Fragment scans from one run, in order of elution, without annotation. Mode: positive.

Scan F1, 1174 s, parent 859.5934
793.543 = 9, 676.871 = 8, 451.350 = 14, 443.283 = 10, 442.300 = 32, 441.355 = 8, 441.297 = 100, 354.960 = 8, 243.953 = 11, 226.950 = 18

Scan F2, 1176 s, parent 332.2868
332.292 = 100, 330.269 = 7, 330.231 = 5, 330.180 = 8, 322.691 = 9, 221.965 = 6, 197.978 = 17, 153.013 = 7, 129.988 = 26

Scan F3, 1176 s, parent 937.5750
937.584 = 100, 935.529 = 20, 933.508 = 12, 659.367 = 13, 498.888 = 11, 437.204 = 10, 430.919 = 9, 353.128 = 10, 226.951 = 30, 154.062 = 9

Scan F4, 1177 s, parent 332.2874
330.107 = 70, 317.287 = 61, 314.203 = 75, 276.094 = 75, 271.221 = 100, 270.032 = 81, 265.959 = 61, 224.881 = 86, 197.974 = 61, 129.984 = 79

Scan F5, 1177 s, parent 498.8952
496.295 = 12, 373.734 = 10, 373.218 = 9, 362.925 = 23, 294.941 = 12, 293.750 = 10, 226.950 = 100, 158.965 = 36, 93.097 = 9, 90.983 = 18

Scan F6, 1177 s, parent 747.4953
747.498 = 51, 587.938 = 10, 495.289 = 11, 442.300 = 22, 441.295 = 100, 441.206 = 10, 362.924 = 16, 360.418 = 12, 226.947 = 15, 200.954 = 12

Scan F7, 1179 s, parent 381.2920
379.348 = 77, 379.281 = 93, 319.712 = 52, 243.935 = 53, 226.968 = 66, 175.936 = 57, 171.136 = 54, 158.966 = 100, 144.912 = 67, 128.951 = 60

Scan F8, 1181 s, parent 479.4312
479.435 = 100, 477.438 = 13, 463.435 = 16, 462.427 = 21, 461.422 = 24, 441.291 = 70, 421.354 = 16, 322.326 = 17, 321.326 = 19, 225.144 = 14

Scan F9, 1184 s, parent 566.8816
526.391 = 15, 525.387 = 32, 498.894 = 17, 430.912 = 53, 362.928 = 100, 294.936 = 32, 278.091 = 11, 226.949 = 87, 158.961 = 33, 51.895 = 12

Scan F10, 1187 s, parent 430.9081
429.317 = 13, 415.267 = 7, 362.932 = 10, 227.952 = 12, 226.949 = 100, 174.112 = 6, 158.960 = 9, 147.033 = 6, 122.958 = 8, 72.064 = 6

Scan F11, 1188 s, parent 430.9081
429.249 = 6, 428.316 = 6, 362.916 = 9, 311.235 = 6, 260.247 = 6, 227.955 = 11, 226.948 = 100, 175.905 = 8, 158.961 = 12, 126.032 = 7

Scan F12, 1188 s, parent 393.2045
393.207 = 100, 375.010 = 3, 372.271 = 5, 349.307 = 4, 343.163 = 3, 332.304 = 3, 243.943 = 4, 200.941 = 3, 186.103 = 3, 173.086 = 5

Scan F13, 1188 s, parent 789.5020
789.504 = 100, 566.878 = 12, 498.910 = 15, 496.302 = 27, 495.285 = 15, 430.903 = 12, 315.222 = 14, 243.076 = 14, 226.950 = 63, 158.963 = 15

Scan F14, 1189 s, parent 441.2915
441.298 = 100, 439.312 = 4, 438.410 = 6, 401.305 = 3, 389.837 = 4, 364.154 = 4, 317.157 = 4, 261.889 = 3, 226.971 = 4, 135.006 = 3

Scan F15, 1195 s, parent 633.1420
633.150 = 100, 631.440 = 6, 566.878 = 4, 560.072 = 2, 498.899 = 7, 431.927 = 3, 430.913 = 18, 362.924 = 15, 226.950 = 23, 158.963 = 10

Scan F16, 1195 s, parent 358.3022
358.308 = 100, 328.196 = 11, 299.109 = 8, 291.125 = 9, 289.152 = 8, 286.909 = 10, 271.162 = 8, 221.073 = 8, 195.208 = 10, 133.033 = 13

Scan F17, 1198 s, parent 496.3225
496.328 = 51, 493.845 = 8, 441.304 = 7, 440.322 = 8, 430.921 = 13, 362.924 = 52, 317.219 = 9, 294.936 = 23, 226.950 = 100, 158.961 = 38

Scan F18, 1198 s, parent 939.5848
939.595 = 100, 937.569 = 17, 918.959 = 11, 498.896 = 15, 430.914 = 15, 388.870 = 10, 362.927 = 28, 315.233 = 10, 295.936 = 10, 226.949 = 55

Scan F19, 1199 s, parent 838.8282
702.860 = 18, 634.874 = 32, 566.883 = 51, 498.895 = 21, 362.927 = 24, 227.949 = 14, 226.949 = 100, 174.080 = 14, 173.078 = 33, 158.962 = 28

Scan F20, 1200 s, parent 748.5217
748.528 = 100, 746.491 = 12, 724.279 = 10, 685.417 = 13, 588.473 = 10, 587.464 = 11, 270.974 = 11, 226.950 = 33, 217.117 = 10, 158.961 = 15

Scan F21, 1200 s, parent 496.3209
496.323 = 15, 460.778 = 7, 430.906 = 16, 426.145 = 6, 362.927 = 27, 294.935 = 7, 226.949 = 100, 226.890 = 6, 158.962 = 24, 46.990 = 6

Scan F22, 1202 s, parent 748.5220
748.529 = 100, 746.491 = 5, 745.478 = 4, 745.177 = 4, 685.418 = 4, 568.477 = 5, 469.275 = 5, 311.253 = 5, 226.949 = 8, 133.098 = 4

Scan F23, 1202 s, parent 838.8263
770.871 = 10, 702.862 = 34, 566.891 = 17, 430.916 = 15, 242.926 = 12, 227.947 = 8, 226.951 = 100, 175.127 = 9, 173.078 = 26, 158.964 = 13

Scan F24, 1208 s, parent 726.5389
709.537 = 68, 708.532 = 100, 686.423 = 30, 685.418 = 36, 547.485 = 41, 546.483 = 93, 528.469 = 28, 294.277 = 27, 276.266 = 59, 252.229 = 32

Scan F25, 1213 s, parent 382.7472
382.749 = 100, 348.762 = 13, 288.942 = 11, 276.732 = 11, 243.922 = 11, 232.926 = 25, 214.911 = 20, 200.170 = 14, 161.059 = 12, 131.003 = 11

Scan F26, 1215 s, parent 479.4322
479.437 = 100, 477.290 = 11, 462.436 = 15, 461.423 = 15, 421.350 = 10, 411.206 = 16, 410.716 = 11, 409.857 = 11, 382.748 = 11, 151.189 = 12

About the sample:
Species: Peltigera hymenina (lichen)
Instrument: maXis
Material: lichen surface scrape
Method: UHPLC C18, Maxis Q-TOF, positive ESI
Extract: 50:50 acetonitrile/water
Project: Peltigera sp Lichen Average Surface Scrape
